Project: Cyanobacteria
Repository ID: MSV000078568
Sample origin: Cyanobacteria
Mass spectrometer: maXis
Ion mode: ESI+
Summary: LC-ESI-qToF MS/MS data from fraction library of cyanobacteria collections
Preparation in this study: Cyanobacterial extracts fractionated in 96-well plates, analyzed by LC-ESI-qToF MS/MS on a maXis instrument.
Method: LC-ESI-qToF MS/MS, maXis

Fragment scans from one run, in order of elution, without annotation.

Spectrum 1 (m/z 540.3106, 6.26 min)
{154.0886=88 | 175.1468=118 | 183.1391=149 | 221.1568=227 | 239.1615=68 | 300.1451=199 | 301.1445=65 | 302.1609=999 | 303.1653=147 | 336.2149=77 | 386.1805=80 | 506.3109=99 | 522.3076=443 | 523.3045=276 | 524.3207=819 | 525.3255=263 | 526.3337=90 | 540.3187=680}

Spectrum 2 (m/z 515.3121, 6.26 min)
{153.1278=37 | 183.0976=36 | 199.1017=55 | 231.1773=37 | 296.2170=35 | 312.1523=36 | 363.7375=61 | 385.1762=33 | 403.9060=43 | 429.8540=40 | 440.8087=45 | 457.3629=42 | 464.8549=34 | 470.0100=33 | 505.7810=34 | 512.7608=36 | 513.2479=36 | 515.3187=999}

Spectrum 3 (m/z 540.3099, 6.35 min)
{175.1496=169 | 183.1408=182 | 195.1774=112 | 221.1530=243 | 239.1646=131 | 300.1452=180 | 302.1607=999 | 303.1631=320 | 320.2270=104 | 386.1888=183 | 422.1514=126 | 522.3054=559 | 523.3086=158 | 524.3215=694 | 525.3248=217 | 526.3281=177 | 538.2753=381 | 540.3176=929}

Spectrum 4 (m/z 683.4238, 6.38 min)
{143.1080=72 | 230.1191=74 | 342.3153=67 | 343.3140=65 | 358.1671=80 | 358.1973=68 | 439.2008=78 | 474.3820=74 | 508.7974=65 | 551.0414=81 | 563.0009=71 | 570.2971=68 | 595.2371=65 | 625.3508=74 | 640.2355=65 | 647.1384=69 | 657.6871=92 | 683.4328=999}

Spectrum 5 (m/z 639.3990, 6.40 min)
{140.0694=97 | 163.0613=79 | 200.1079=88 | 226.9506=154 | 278.9306=70 | 311.2731=80 | 408.1482=79 | 507.7827=89 | 522.3134=82 | 524.5400=77 | 534.1471=74 | 535.7583=71 | 553.2948=76 | 581.2712=77 | 595.2558=73 | 610.3307=71 | 637.3953=144 | 639.4076=999}

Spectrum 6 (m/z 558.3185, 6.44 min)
{167.1403=189 | 194.0768=206 | 205.1281=247 | 308.1451=469 | 322.1450=251 | 346.2332=210 | 376.2087=571 | 400.1976=296 | 407.0713=193 | 420.8472=243 | 438.8250=189 | 490.2775=999 | 500.3204=206 | 538.0504=226 | 538.3441=234 | 540.2983=304 | 541.3050=197 | 556.4316=238}

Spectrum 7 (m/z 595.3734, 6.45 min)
{243.1174=133 | 274.1747=109 | 308.1447=147 | 322.1257=147 | 325.1513=109 | 360.2099=232 | 408.1689=149 | 462.1265=125 | 464.1887=169 | 466.1685=109 | 513.3238=117 | 517.2499=111 | 547.3080=155 | 552.8183=121 | 555.0856=121 | 592.1140=111 | 592.3135=999 | 593.3148=559}

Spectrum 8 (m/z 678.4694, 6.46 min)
{158.9676=635 | 221.1505=552 | 244.1332=564 | 278.8878=552 | 302.1621=529 | 389.4021=529 | 455.8015=717 | 469.0866=552 | 514.2576=623 | 567.6479=540 | 586.7696=646 | 596.7044=576 | 597.3238=835 | 614.8536=588 | 620.2546=517 | 638.3283=564 | 661.4477=694 | 678.4716=999}

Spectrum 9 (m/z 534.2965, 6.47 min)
{126.0892=27 | 158.9627=36 | 194.0817=47 | 205.0941=28 | 308.1484=115 | 324.1413=44 | 326.1486=27 | 330.2016=145 | 331.2051=27 | 380.1674=82 | 388.1856=27 | 422.8754=28 | 444.2652=76 | 462.2888=84 | 463.2792=27 | 525.2932=32 | 532.3986=60 | 534.3030=999}

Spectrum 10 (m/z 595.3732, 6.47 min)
{134.0881=250 | 171.0589=438 | 290.1134=280 | 308.1495=393 | 309.1544=321 | 365.1430=291 | 378.1537=438 | 408.1634=449 | 424.2066=250 | 432.7098=331 | 509.2740=530 | 520.3116=250 | 528.8573=275 | 547.3110=408 | 592.3058=999 | 592.3425=750 | 593.3062=484 | 593.3468=398}

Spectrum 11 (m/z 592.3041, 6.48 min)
{222.0734=376 | 308.1522=521 | 324.1424=550 | 324.9181=427 | 352.9020=413 | 360.2146=724 | 378.1575=384 | 380.1658=811 | 405.0184=478 | 406.2555=478 | 422.1694=478 | 464.1907=384 | 474.2806=999 | 504.3492=471 | 520.3267=384 | 545.7562=492 | 546.3022=449 | 573.4100=536}

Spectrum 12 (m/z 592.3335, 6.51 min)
{134.0924=277 | 155.0668=366 | 209.0749=282 | 243.1222=307 | 308.1455=999 | 320.1528=272 | 332.1904=317 | 360.2058=381 | 380.1647=836 | 399.4771=302 | 406.2503=564 | 441.1711=322 | 447.2915=312 | 520.3210=445 | 521.3267=391 | 546.3050=351 | 550.2714=331 | 590.4215=277}

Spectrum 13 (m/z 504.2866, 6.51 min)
{156.0723=185 | 171.0638=182 | 176.0694=284 | 207.1397=185 | 223.0933=265 | 228.1364=182 | 264.1232=325 | 266.1339=999 | 292.9879=250 | 316.2085=185 | 354.1588=220 | 380.1682=189 | 440.2853=227 | 448.3276=193 | 483.3210=272 | 488.2797=201 | 502.2775=333 | 504.2903=741}

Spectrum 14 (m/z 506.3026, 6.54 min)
{138.0558=21 | 156.0751=22 | 167.0713=21 | 194.0807=21 | 223.0947=59 | 224.0985=20 | 264.1213=53 | 266.1365=93 | 321.1571=22 | 322.1617=41 | 342.8830=21 | 350.1573=47 | 421.2075=34 | 488.2974=55 | 488.7606=21 | 504.2906=133 | 504.3451=21 | 506.3093=999}

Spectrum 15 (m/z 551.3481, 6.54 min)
{111.0454=24 | 133.0875=23 | 156.0776=27 | 171.0668=45 | 177.1145=23 | 199.0902=25 | 215.0897=23 | 221.1922=49 | 302.1278=24 | 316.1712=24 | 318.2397=43 | 406.1794=26 | 473.8668=26 | 531.3918=24 | 536.3153=24 | 538.5733=26 | 548.3193=50 | 551.3558=999}

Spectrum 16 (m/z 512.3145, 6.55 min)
{95.0864=81 | 123.0814=42 | 147.1168=42 | 165.1677=78 | 175.1466=43 | 225.1018=49 | 226.9631=50 | 230.1375=79 | 252.1930=42 | 300.1445=58 | 335.1580=42 | 364.1019=42 | 491.0646=43 | 491.3072=44 | 494.3121=999 | 495.3187=389 | 496.3236=115 | 496.3803=50}

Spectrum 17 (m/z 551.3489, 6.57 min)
{133.0991=299 | 156.0726=325 | 176.0647=306 | 186.0870=350 | 199.0988=541 | 221.1883=999 | 222.1940=337 | 224.0879=312 | 243.1207=306 | 257.1111=344 | 283.3164=306 | 331.1780=356 | 433.3110=375 | 466.2596=579 | 521.2192=312 | 548.3160=337 | 548.4431=350 | 549.2366=350}

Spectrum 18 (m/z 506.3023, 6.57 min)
{112.0524=64 | 176.0669=144 | 223.0969=83 | 243.1217=112 | 244.1492=57 | 248.1085=62 | 264.1230=81 | 266.1350=228 | 287.1518=69 | 319.3353=56 | 350.1896=78 | 381.1875=132 | 384.2135=59 | 421.2166=189 | 488.2937=93 | 489.3057=91 | 504.2907=123 | 506.3084=999}

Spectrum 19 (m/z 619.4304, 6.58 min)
{210.0437=90 | 218.9543=76 | 241.0368=76 | 245.1454=74 | 278.0347=76 | 286.1206=79 | 303.9331=81 | 322.0594=71 | 336.1391=81 | 384.2088=116 | 386.1067=71 | 413.9156=89 | 422.1090=92 | 456.8015=79 | 494.3165=79 | 556.2877=93 | 557.2786=78 | 619.4393=999}

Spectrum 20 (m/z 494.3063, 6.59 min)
{110.1055=32 | 114.0531=54 | 116.0673=31 | 160.0374=60 | 179.1770=56 | 207.1776=93 | 216.0652=34 | 266.2167=35 | 286.1288=104 | 288.1469=65 | 369.2083=31 | 384.2138=96 | 436.2998=70 | 440.7997=36 | 473.2858=33 | 492.2794=82 | 492.8003=35 | 494.3112=999}

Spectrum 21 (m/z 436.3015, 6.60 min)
{95.0863=58 | 109.1033=38 | 114.0543=67 | 115.0745=29 | 137.1006=36 | 228.0525=29 | 228.1215=106 | 230.1429=89 | 237.0606=33 | 250.9376=32 | 298.9393=36 | 310.1542=32 | 323.2441=36 | 330.9152=33 | 337.8630=29 | 366.0904=40 | 434.0520=39 | 436.3064=999}

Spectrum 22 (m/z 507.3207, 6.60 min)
{114.0524=111 | 116.0695=93 | 137.1032=120 | 151.1171=121 | 153.9241=91 | 171.0614=132 | 176.0643=169 | 223.0952=130 | 224.0964=93 | 228.1222=100 | 264.1221=142 | 266.1313=236 | 286.1212=157 | 301.1353=93 | 350.1599=176 | 381.1768=130 | 436.3051=359 | 494.3127=999}

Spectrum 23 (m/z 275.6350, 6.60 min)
{109.1033=359 | 129.0271=397 | 138.0224=519 | 139.0256=698 | 141.9958=346 | 173.0469=596 | 199.1082=346 | 207.1768=384 | 208.1208=442 | 216.9411=371 | 231.1183=416 | 240.1272=359 | 259.1426=365 | 264.0926=506 | 265.1584=403 | 267.1303=999 | 268.0986=442 | 269.0870=359}

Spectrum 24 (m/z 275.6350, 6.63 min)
{139.0490=302 | 164.1102=281 | 172.0305=546 | 173.0560=276 | 181.0990=343 | 187.0939=281 | 188.0300=297 | 219.0554=380 | 225.1134=297 | 226.1251=302 | 240.1317=291 | 247.0307=317 | 247.1433=401 | 248.7228=323 | 256.1434=619 | 260.1418=286 | 267.1361=999 | 272.1482=291}

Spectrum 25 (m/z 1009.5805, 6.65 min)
{293.2300=60 | 316.1124=95 | 384.2150=243 | 385.2175=142 | 388.1330=66 | 484.2652=999 | 485.2672=180 | 486.2728=75 | 494.3135=180 | 495.3105=83 | 497.2520=92 | 498.2777=62 | 534.3032=105 | 551.2750=62 | 556.2855=999 | 557.2875=264 | 558.2985=123 | 1009.5877=283}

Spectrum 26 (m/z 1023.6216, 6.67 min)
{266.1330=41 | 277.2425=41 | 286.1268=101 | 288.1466=145 | 350.1593=129 | 351.1644=76 | 368.1672=48 | 406.1844=73 | 494.3106=999 | 495.3147=291 | 496.3169=72 | 512.3219=270 | 513.3264=56 | 522.3018=494 | 523.3059=149 | 524.3151=44}

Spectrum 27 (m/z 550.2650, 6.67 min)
{123.0811=131 | 154.0140=100 | 193.0150=110 | 251.0667=106 | 253.1715=106 | 322.1290=106 | 323.1617=137 | 324.1644=99 | 340.1775=121 | 341.1760=102 | 358.1887=223 | 360.1930=111 | 387.2054=100 | 430.1421=110 | 535.3163=104 | 547.3393=398 | 548.3252=102 | 550.2706=999}

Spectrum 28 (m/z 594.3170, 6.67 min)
{210.0454=118 | 241.1043=310 | 295.1144=135 | 336.1465=69 | 338.1576=166 | 340.1775=103 | 384.2108=103 | 393.1834=77 | 478.2037=950 | 479.2048=352 | 550.2637=323 | 551.2709=73 | 556.2844=78 | 557.3007=76 | 568.2765=111 | 569.2698=70 | 592.3157=73 | 594.3253=999}

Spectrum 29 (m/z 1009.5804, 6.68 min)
{264.1212=114 | 266.1357=180 | 350.1523=166 | 351.1574=113 | 354.1890=176 | 482.3082=128 | 484.2606=597 | 485.2664=151 | 486.2691=140 | 494.3082=133 | 504.2894=183 | 505.2938=126 | 506.3077=376 | 507.3045=248 | 522.3017=233 | 556.2822=999 | 557.2888=305 | 1009.5883=517}

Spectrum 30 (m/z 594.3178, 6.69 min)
{176.0680=129 | 194.0840=105 | 241.1041=149 | 246.0652=119 | 336.1397=158 | 337.1539=106 | 338.1548=403 | 358.1904=103 | 425.1619=105 | 478.2054=999 | 479.2070=344 | 550.2709=280 | 551.2706=114 | 568.2835=136 | 569.2820=103 | 576.3133=112 | 592.3168=136 | 592.3935=145}

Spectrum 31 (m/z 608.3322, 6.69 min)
{209.0782=78 | 281.0998=85 | 308.1493=120 | 322.1208=75 | 323.1304=77 | 360.2204=75 | 379.1607=83 | 380.1713=217 | 392.1682=523 | 408.1557=68 | 419.1863=104 | 424.2190=66 | 464.1905=939 | 465.1961=154 | 466.1936=75 | 536.3156=61 | 590.3277=89 | 608.3411=999}

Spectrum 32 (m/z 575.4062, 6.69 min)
{149.1613=32 | 222.0770=62 | 324.1427=38 | 336.1417=77 | 336.2153=37 | 337.1517=35 | 338.1508=39 | 386.1799=52 | 387.1837=44 | 408.1622=97 | 409.1654=53 | 476.2888=34 | 477.3002=31 | 506.3058=42 | 538.3305=50 | 554.3256=34 | 555.3353=64 | 575.4135=999}

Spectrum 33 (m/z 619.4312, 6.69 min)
{176.1516=26 | 198.0554=34 | 241.0427=25 | 244.0463=29 | 263.1359=28 | 293.1316=30 | 308.0529=28 | 335.0667=31 | 358.1146=26 | 359.1624=26 | 370.2047=33 | 384.2153=49 | 422.1133=64 | 481.2999=25 | 556.2811=55 | 557.2906=53 | 572.2603=28 | 619.4393=999}

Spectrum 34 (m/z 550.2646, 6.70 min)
{172.0279=737 | 220.9316=504 | 251.0828=784 | 259.1188=513 | 262.0973=495 | 322.1669=784 | 340.1737=999 | 358.1906=710 | 384.1967=597 | 386.1062=542 | 396.2067=775 | 476.2916=691 | 478.2419=653 | 522.7737=542 | 525.7723=532 | 547.3090=887 | 547.3636=513 | 548.3203=588}

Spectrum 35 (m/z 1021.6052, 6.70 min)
{264.1212=214 | 266.1427=158 | 321.1560=197 | 336.1404=114 | 350.1591=274 | 351.1572=172 | 383.1454=231 | 406.1861=362 | 407.1888=223 | 494.3114=900 | 495.3179=449 | 504.2928=146 | 512.3211=308 | 520.3300=211 | 522.3032=999 | 523.3057=378 | 524.3113=135 | 538.2888=111}

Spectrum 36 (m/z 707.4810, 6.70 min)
{95.0495=676 | 149.0981=753 | 176.0935=753 | 210.0434=753 | 221.0885=661 | 274.2177=661 | 318.8478=707 | 350.1558=753 | 366.1246=692 | 376.2634=738 | 403.1501=738 | 457.0689=753 | 487.2566=738 | 556.2894=999 | 557.2778=707 | 620.3491=692 | 621.2715=814 | 624.3063=676}

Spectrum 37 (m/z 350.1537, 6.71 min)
{138.0488=682 | 169.8688=634 | 184.8631=634 | 195.7708=999 | 257.0534=729 | 272.2931=634 | 275.0655=666 | 280.9525=729 | 297.0327=729 | 297.0979=618 | 298.1383=634 | 302.1139=920 | 302.8893=745 | 310.9472=618 | 316.1101=872 | 344.1740=936 | 347.3012=618 | 348.2662=698}

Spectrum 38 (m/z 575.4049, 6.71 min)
{154.0849=30 | 295.1115=28 | 324.1400=26 | 334.0766=22 | 336.1378=67 | 338.1556=67 | 380.1807=27 | 386.1818=55 | 388.1897=35 | 390.2186=25 | 408.1608=78 | 409.1674=25 | 426.2055=29 | 506.3156=25 | 507.3139=27 | 539.3392=24 | 554.3450=26 | 575.4114=999}

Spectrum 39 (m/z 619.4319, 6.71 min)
{160.0285=23 | 168.9802=44 | 183.0625=24 | 232.0284=25 | 272.0928=25 | 304.0485=42 | 308.0461=38 | 316.2057=24 | 326.0613=38 | 377.2796=24 | 422.1081=69 | 423.1130=22 | 491.3071=23 | 554.4250=28 | 556.2835=59 | 572.2429=48 | 578.2532=25 | 619.4391=999}

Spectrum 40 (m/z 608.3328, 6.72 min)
{172.0966=87 | 192.8577=92 | 194.0756=89 | 202.0444=87 | 281.0964=304 | 308.1453=210 | 322.1295=97 | 374.1624=119 | 378.1559=89 | 380.1668=337 | 392.1671=695 | 464.1924=805 | 465.1977=191 | 561.2552=107 | 584.2538=94 | 605.4323=115 | 606.3334=177 | 608.3377=999}

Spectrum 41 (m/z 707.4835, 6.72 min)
{127.1508=56 | 274.0629=61 | 291.2299=48 | 351.1694=49 | 354.0435=52 | 386.1728=63 | 388.2760=59 | 440.3782=48 | 452.1506=46 | 476.3004=48 | 482.2568=57 | 523.8301=46 | 526.9871=53 | 535.2711=64 | 536.3123=47 | 591.7173=47 | 704.3568=72 | 707.4895=999}

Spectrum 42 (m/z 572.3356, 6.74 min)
{154.0879=520 | 182.0841=165 | 210.0517=183 | 302.1575=327 | 316.1874=169 | 386.1809=999 | 430.0718=165 | 496.3571=207 | 496.8229=169 | 498.2812=196 | 504.2847=165 | 538.3406=234 | 540.7314=183 | 552.3569=630 | 553.3641=262 | 553.4177=334 | 554.3333=338 | 570.4561=365}

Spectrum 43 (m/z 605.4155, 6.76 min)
{281.0974=123 | 284.1110=104 | 304.1576=96 | 308.1429=96 | 344.2137=91 | 350.1622=93 | 371.1875=131 | 380.1745=147 | 389.7038=137 | 392.1709=154 | 404.1568=120 | 404.2088=102 | 417.3509=104 | 418.2200=172 | 425.6950=100 | 464.1877=258 | 464.2326=102 | 605.4209=999}

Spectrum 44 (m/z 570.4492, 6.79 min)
{205.1424=450 | 225.1224=418 | 298.1826=426 | 352.1618=442 | 354.1554=467 | 371.2264=459 | 386.1837=639 | 496.3131=450 | 522.2955=418 | 534.3453=418 | 539.4182=426 | 552.3539=532 | 553.3569=999 | 553.4310=761 | 554.3516=483 | 555.4417=450 | 566.9366=442 | 568.2548=467}

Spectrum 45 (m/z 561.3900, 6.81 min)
{205.1026=205 | 210.0853=258 | 248.0886=439 | 250.1030=324 | 322.1274=458 | 324.1452=246 | 360.2127=291 | 362.1526=286 | 363.1638=355 | 366.1224=327 | 376.2119=486 | 378.2211=265 | 379.2302=212 | 396.1579=253 | 474.2818=458 | 490.2788=556 | 492.2935=510 | 561.3960=999}

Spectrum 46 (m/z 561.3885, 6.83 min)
{136.0372=188 | 248.0898=999 | 250.1044=240 | 281.0984=303 | 316.1816=184 | 322.1273=257 | 324.1436=321 | 362.1606=330 | 363.1649=195 | 376.2088=567 | 378.2216=210 | 396.1612=426 | 430.2547=258 | 490.2798=643 | 492.2908=450 | 502.2758=191 | 503.2740=188 | 546.2961=354}

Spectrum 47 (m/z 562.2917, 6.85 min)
{248.0928=131 | 281.1020=25 | 316.1885=24 | 322.1238=42 | 323.1366=23 | 324.1420=32 | 362.1528=38 | 364.1696=23 | 376.2098=75 | 377.2115=26 | 396.1662=25 | 434.1893=24 | 490.2772=62 | 491.2860=25 | 492.2934=51 | 546.3124=23 | 560.2806=27 | 562.2990=999}

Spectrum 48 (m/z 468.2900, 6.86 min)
{97.0978=87 | 131.0903=81 | 167.1435=999 | 167.1660=81 | 168.1479=89 | 195.1222=98 | 236.1989=195 | 237.2061=262 | 264.1960=449 | 265.1992=300 | 271.2689=110 | 282.2012=138 | 378.2679=176 | 379.2739=83 | 390.2584=92 | 412.5066=89 | 455.7417=90 | 468.2967=556}

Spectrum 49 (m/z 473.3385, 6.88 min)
{167.1429=112 | 168.1480=192 | 176.0669=109 | 194.0801=229 | 237.1371=107 | 308.1472=265 | 343.8229=141 | 344.2220=209 | 380.2618=105 | 386.1684=134 | 388.8365=122 | 388.9307=122 | 422.2123=129 | 424.1817=109 | 470.3007=134 | 471.3090=182 | 471.7715=114 | 473.3435=999}

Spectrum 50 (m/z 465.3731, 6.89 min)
{126.0534=113 | 129.1130=127 | 167.1447=999 | 168.1467=129 | 227.1757=115 | 236.2007=617 | 237.1967=198 | 246.1119=107 | 264.1935=879 | 271.2578=215 | 282.2080=113 | 283.1800=195 | 296.1926=113 | 315.2874=160 | 378.2615=411 | 411.8481=118 | 463.3035=544 | 465.3786=175}

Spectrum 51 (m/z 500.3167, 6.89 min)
{107.0877=396 | 169.0862=508 | 180.1040=482 | 193.1635=560 | 223.0896=491 | 242.1365=413 | 264.1196=560 | 266.1390=715 | 328.1728=388 | 346.9633=431 | 354.1930=999 | 362.9047=396 | 396.7216=500 | 409.2147=431 | 417.2101=525 | 466.3247=620 | 467.3120=474 | 480.0297=388}

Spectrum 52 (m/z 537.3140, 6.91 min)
{154.0886=73 | 194.0814=117 | 268.0938=53 | 294.1328=281 | 295.1354=83 | 310.1216=58 | 344.2195=123 | 348.2161=84 | 366.1515=153 | 420.2050=129 | 444.2698=68 | 445.2734=89 | 462.2809=146 | 463.2858=97 | 533.6558=53 | 534.3029=999 | 535.3058=623 | 537.3199=53}

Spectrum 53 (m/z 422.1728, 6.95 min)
{142.0810=74 | 161.8967=76 | 288.9277=88 | 294.0620=85 | 295.2065=65 | 301.8952=68 | 309.9050=63 | 336.1453=63 | 338.1516=72 | 343.1807=65 | 350.2740=63 | 381.1079=72 | 402.2386=85 | 419.1710=37 | 419.2699=91 | 420.1975=40 | 422.1775=999}

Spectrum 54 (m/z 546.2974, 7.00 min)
{138.0530=42 | 176.0671=7 | 245.1541=7 | 258.1820=7 | 263.1616=11 | 308.1468=15 | 344.2195=14 | 360.1469=7 | 360.2156=145 | 361.2187=39 | 362.2237=10 | 380.1732=7 | 458.2897=6 | 474.2831=143 | 475.2863=27 | 476.2959=22 | 543.3768=7 | 546.3049=999}

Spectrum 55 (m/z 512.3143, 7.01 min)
{97.1058=68 | 109.1013=94 | 126.1407=54 | 127.1464=52 | 207.1764=79 | 216.1310=60 | 242.1441=70 | 288.1452=64 | 301.1426=57 | 314.8870=64 | 326.2076=61 | 340.1721=64 | 494.3120=999 | 495.3108=480 | 496.3180=94 | 509.3296=138 | 510.3297=64 | 510.4174=107}

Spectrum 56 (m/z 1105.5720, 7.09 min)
{298.0357=221 | 340.0815=340 | 356.0662=170 | 376.1542=302 | 394.1677=416 | 395.1714=193 | 412.1038=512 | 430.1172=237 | 490.2299=404 | 491.2240=235 | 508.2354=297 | 508.3257=336 | 580.2537=578 | 581.2576=213 | 582.2576=247 | 598.2659=297 | 599.2707=255 | 1105.5874=999}

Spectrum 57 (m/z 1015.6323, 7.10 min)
{109.0990=73 | 300.1412=68 | 304.2308=73 | 368.2029=79 | 380.1707=179 | 394.2515=77 | 477.3296=92 | 486.3206=61 | 490.2758=145 | 491.2754=109 | 492.2287=68 | 508.3271=652 | 508.4198=63 | 509.3316=65 | 511.3411=73 | 548.3177=999 | 549.3217=297 | 550.3220=109}

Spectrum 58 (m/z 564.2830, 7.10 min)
{154.0230=858 | 172.0337=746 | 190.0374=633 | 208.0489=675 | 210.0419=999 | 222.0836=605 | 228.0554=732 | 260.9350=605 | 322.1552=718 | 352.6623=647 | 358.1329=675 | 358.1819=732 | 360.1886=619 | 383.2209=703 | 397.1734=647 | 431.2614=718 | 561.3841=661 | 562.2894=760}

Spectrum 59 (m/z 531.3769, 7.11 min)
{302.1546=45 | 509.3270=99 | 510.3331=999 | 511.3346=288 | 512.3336=56}

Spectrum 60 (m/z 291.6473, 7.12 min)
{143.0413=308 | 153.0090=356 | 169.0034=376 | 172.0286=363 | 187.0641=356 | 216.1152=335 | 233.0662=370 | 247.1372=342 | 273.7300=322 | 274.1382=800 | 278.0043=383 | 281.1525=363 | 282.6898=383 | 282.7935=390 | 283.1490=999 | 283.1852=500 | 284.2614=424 | 286.1639=424}

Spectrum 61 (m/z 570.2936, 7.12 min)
{160.0338=295 | 216.0595=114 | 322.2193=110 | 340.2213=123 | 341.2271=80 | 366.2012=174 | 382.2107=81 | 384.2132=999 | 385.2130=343 | 392.2390=77 | 403.2218=92 | 434.3051=91 | 436.2260=182 | 498.2834=110 | 499.2774=81 | 552.2924=106 | 567.2921=80 | 568.2997=160}

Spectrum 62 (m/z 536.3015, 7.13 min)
{123.1364=98 | 194.0818=104 | 238.1141=91 | 278.1371=122 | 284.0984=131 | 324.2080=183 | 344.2186=123 | 382.2180=122 | 397.1799=101 | 435.1350=93 | 436.2243=189 | 462.2806=111 | 464.2984=379 | 465.2990=151 | 508.3272=999 | 509.3281=133 | 510.3268=122 | 534.3031=543}

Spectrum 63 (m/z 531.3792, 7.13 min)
{508.3228=61 | 509.3316=113 | 510.3328=999 | 511.3342=349 | 512.3417=50 | 531.3849=297}

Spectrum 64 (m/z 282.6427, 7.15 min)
{100.9899=396 | 105.9968=405 | 136.0088=503 | 138.0230=694 | 148.9837=446 | 154.0204=677 | 156.0301=421 | 157.0411=495 | 157.1235=446 | 166.2178=495 | 190.1170=503 | 205.0911=405 | 207.1759=982 | 209.0578=405 | 258.1455=726 | 274.1422=999 | 274.2251=446 | 275.1410=545}

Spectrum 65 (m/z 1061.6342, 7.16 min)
{420.1925=80 | 476.2994=77 | 508.3297=453 | 509.3344=164 | 526.3350=463 | 527.3932=74 | 532.3526=56 | 533.3553=98 | 534.3010=399 | 535.3039=182 | 536.3183=459 | 537.3245=102 | 548.3201=999 | 549.3229=528 | 550.3400=95 | 551.3336=66 | 1059.6245=75 | 1061.6411=69}

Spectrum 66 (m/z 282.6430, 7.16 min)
{97.1027=390 | 138.0241=957 | 156.0354=432 | 179.0349=638 | 189.0924=390 | 200.1112=418 | 207.1722=482 | 215.0585=559 | 219.1810=411 | 247.1385=737 | 264.0797=588 | 270.0939=404 | 271.1318=397 | 273.7699=496 | 274.1434=999 | 275.1700=531 | 276.2000=404 | 276.2332=716}

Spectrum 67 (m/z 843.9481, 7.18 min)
{224.0550=83 | 274.0993=83 | 330.1246=164 | 384.2153=174 | 410.6743=86 | 498.2792=327 | 500.2814=112 | 548.3228=384 | 549.3322=133 | 564.2972=103 | 570.3046=999 | 571.3047=396 | 572.3107=148 | 654.2420=88 | 799.4160=152 | 827.4456=84 | 841.3760=103 | 841.4554=134}

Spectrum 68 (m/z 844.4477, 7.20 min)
{304.0512=94 | 348.0959=108 | 382.2175=95 | 384.2169=286 | 442.2101=90 | 498.2821=626 | 498.3961=87 | 499.2841=392 | 508.3270=87 | 548.3186=205 | 564.2833=118 | 570.3018=999 | 571.3043=571 | 572.3126=177 | 573.3148=88 | 840.9449=150 | 841.4400=177 | 842.4450=106}

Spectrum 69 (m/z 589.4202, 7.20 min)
{226.9633=444 | 308.1463=632 | 325.9959=461 | 336.1721=461 | 364.1875=478 | 374.1282=504 | 380.1713=538 | 384.2147=435 | 400.1978=563 | 404.2438=546 | 405.2315=538 | 460.1940=427 | 501.3375=453 | 518.3122=854 | 519.3164=999 | 565.2806=435 | 586.3707=461 | 587.2772=709}

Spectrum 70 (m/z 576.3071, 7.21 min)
{142.0018=66 | 176.0661=108 | 192.0649=66 | 242.1096=94 | 276.2347=68 | 336.1444=89 | 338.1568=197 | 386.2229=119 | 392.1651=86 | 396.2101=62 | 411.0821=82 | 462.1757=64 | 548.3160=101 | 559.2709=57 | 567.2869=74 | 571.3242=57 | 572.8660=61 | 576.3141=999}

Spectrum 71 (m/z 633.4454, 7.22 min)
{221.9991=135 | 228.0643=181 | 233.0447=102 | 250.0396=124 | 278.0405=253 | 286.0390=99 | 290.0623=115 | 322.0571=280 | 346.0866=97 | 384.2129=277 | 418.1137=122 | 421.2392=102 | 436.1248=133 | 442.1407=115 | 447.2098=106 | 498.2730=155 | 570.3011=198 | 633.4536=999}

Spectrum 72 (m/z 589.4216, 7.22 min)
{168.1091=80 | 172.9642=77 | 210.0517=82 | 216.0535=93 | 232.0886=91 | 252.1211=87 | 302.1686=88 | 325.2119=82 | 397.2408=77 | 400.1949=270 | 403.1894=83 | 492.1933=95 | 516.2358=107 | 518.3223=79 | 552.2827=98 | 570.2995=133 | 587.2753=80 | 589.4277=999}

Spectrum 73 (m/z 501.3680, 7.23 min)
{228.1275=53 | 327.1530=84 | 355.1034=90 | 479.2578=54 | 499.3103=53 | 501.3741=999}

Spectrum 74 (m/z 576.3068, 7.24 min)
{221.0496=38 | 227.1004=33 | 241.1016=50 | 295.1131=94 | 302.1512=35 | 308.1565=35 | 338.1552=108 | 340.1676=36 | 370.0803=34 | 394.0537=34 | 448.0592=40 | 480.6878=36 | 482.6754=35 | 530.2900=52 | 548.3135=45 | 557.3024=37 | 573.3019=72 | 576.3152=999}
